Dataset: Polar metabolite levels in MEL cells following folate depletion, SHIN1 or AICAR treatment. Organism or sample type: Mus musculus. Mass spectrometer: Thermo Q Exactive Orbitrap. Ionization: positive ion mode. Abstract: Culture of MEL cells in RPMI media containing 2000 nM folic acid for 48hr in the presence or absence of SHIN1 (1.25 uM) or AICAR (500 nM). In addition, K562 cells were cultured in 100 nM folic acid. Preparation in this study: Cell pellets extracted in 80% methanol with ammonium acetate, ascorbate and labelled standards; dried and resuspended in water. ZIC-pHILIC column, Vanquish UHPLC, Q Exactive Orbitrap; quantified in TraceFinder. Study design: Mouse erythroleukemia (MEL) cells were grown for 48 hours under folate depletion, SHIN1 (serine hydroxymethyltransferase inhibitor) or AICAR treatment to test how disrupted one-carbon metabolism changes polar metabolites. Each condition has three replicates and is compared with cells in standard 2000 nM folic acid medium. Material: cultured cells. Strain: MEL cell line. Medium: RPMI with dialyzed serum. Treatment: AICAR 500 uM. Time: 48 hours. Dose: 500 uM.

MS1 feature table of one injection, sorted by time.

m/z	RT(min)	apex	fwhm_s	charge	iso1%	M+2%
373.125	7.30	2.7e5	9	-	-	-
316.066	7.30	2.7e5	6	-	-	-
375.103	7.30	2.7e5	9	-	-	-
307.077	7.30	2.5e5	10	-	-	-
424.145	7.32	6.3e5	13	1	18	-
474.124	7.32	2.5e5	9	-	-	-
293.098	7.34	1.8e6	8	1	9	-
211.022	7.34	1.6e6	9	-	-	-
143.045	7.34	1.3e6	18	-	-	-
175.072	7.34	1.3e6	14	-	-	-
158.045	7.34	9.8e5	14	-	-	-
294.082	7.34	9.8e5	10	1	11	-
213.087	7.34	9.4e5	18	-	-	-
117.018	7.34	8.6e5	11	-	-	-
116.036	7.34	8.2e5	9	-	-	-
421.146	7.34	6.6e5	8	1	22	-
208.082	7.34	6.6e5	11	-	-	-
206.066	7.34	6.1e5	11	-	-	-
224.113	7.34	6.0e5	11	-	-	-
220.045	7.34	5.0e5	11	-	-	-
111.019	7.34	4.4e5	9	-	-	-
299.112	7.34	3.9e5	7	-	-	-
221.077	7.34	3.5e5	14	-	-	-
374.120	7.34	3.3e5	8	-	-	-
328.065	7.34	3.3e5	8	-	-	-
171.029	7.34	3.3e5	9	-	-	-
170.045	7.34	3.0e5	11	-	-	-
331.114	7.34	2.8e5	10	-	-	-
320.146	7.34	2.8e5	10	-	-	-
117.068	7.38	1.8e6	18	-	-	-
231.134	7.38	1.3e6	14	-	-	-
121.088	7.38	7.8e5	16	-	-	-
348.104	7.38	6.3e5	9	1	20	15
290.135	7.38	6.3e5	8	-	-	-
331.077	7.38	5.9e5	11	1	18	-
122.080	7.38	5.3e5	11	-	-	-
233.003	7.38	4.6e5	11	-	-	-
241.117	7.38	4.4e5	18	-	-	-
132.029	7.38	3.4e5	9	-	-	-
116.083	7.38	3.4e5	11	-	-	-
116.057	7.38	3.3e5	11	-	-	-
157.097	7.38	3.1e5	21	-	-	-
124.088	7.38	3.1e5	16	-	-	-
469.167	7.38	2.9e5	21	-	-	-
437.104	7.38	2.6e5	11	1	18	-
257.149	7.38	2.6e5	24	-	-	-
387.104	7.38	2.4e5	16	-	-	-
354.203	7.39	5.9e5	22	-	-	-
285.072	7.39	3.1e5	21	-	-	-
161.056	7.41	1.0e6	11	-	-	-
122.081	7.41	6.2e5	18	-	-	-
122.089	7.41	6.2e5	18	-	-	-
122.088	7.41	5.1e5	9	-	-	-
276.119	7.41	4.6e5	9	-	-	-
446.141	7.41	4.3e5	8	-	-	-
237.148	7.41	3.5e5	11	-	-	-
155.045	7.41	3.0e5	18	-	-	-
221.999	7.41	3.0e5	9	-	-	-
138.053	7.41	2.7e5	18	-	-	-
122.121	7.41	2.5e5	14	-	-	-
146.981	7.41	2.4e5	34	-	-	-
194.103	7.45	2.1e6	14	-	-	-
116.076	7.45	1.4e6	14	-	-	-
116.104	7.45	1.3e6	18	-	-	-
298.128	7.45	8.6e5	9	-	-	-
327.159	7.45	6.7e5	17	1	19	-
390.067	7.45	3.9e5	13	1	23	-
372.056	7.45	2.9e5	9	-	-	-
337.161	7.47	7.9e5	21	1	13	-
288.119	7.49	5.3e5	30	1	20	-
134.081	7.49	4.0e5	9	-	-	-
217.118	7.53	7.5e5	23	-	-	-
215.103	7.53	3.4e5	14	-	-	-
74.097	7.57	2.4e6	16	-	-	-
203.067	7.57	1.0e6	16	-	-	-
269.075	7.57	9.8e5	11	1	11	-
202.083	7.57	7.4e5	18	-	-	-
189.124	7.57	7.3e5	14	-	-	-
322.077	7.57	6.8e5	32	-	-	-
248.090	7.57	3.6e5	14	-	-	-
207.627	7.57	2.5e5	14	-	-	-
366.097	7.59	1.6e6	11	1	14	1
786.165	7.60	1.6e6	16	1	33	-
113.035	7.60	1.6e6	11	-	-	-
378.140	7.60	1.3e6	11	1	16	2
245.066	7.60	1.2e6	18	-	-	-
143.082	7.60	8.9e5	18	-	-	-
446.134	7.60	7.1e5	10	1	20	-
155.093	7.60	7.1e5	14	-	-	-
301.055	7.60	6.2e5	10	1	15	-
184.061	7.60	5.5e5	18	-	-	-
285.058	7.60	4.1e5	14	-	-	-
211.072	7.60	4.1e5	11	-	-	-
95.024	7.60	4.1e5	11	-	-	-
125.071	7.60	3.7e5	39	-	-	-
194.113	7.60	3.0e5	14	-	-	-
383.117	7.60	3.0e5	10	-	-	-
732.554	7.60	3.0e5	23	-	-	-
250.164	7.60	2.9e5	13	-	-	-
344.059	7.60	2.8e5	19	-	-	-
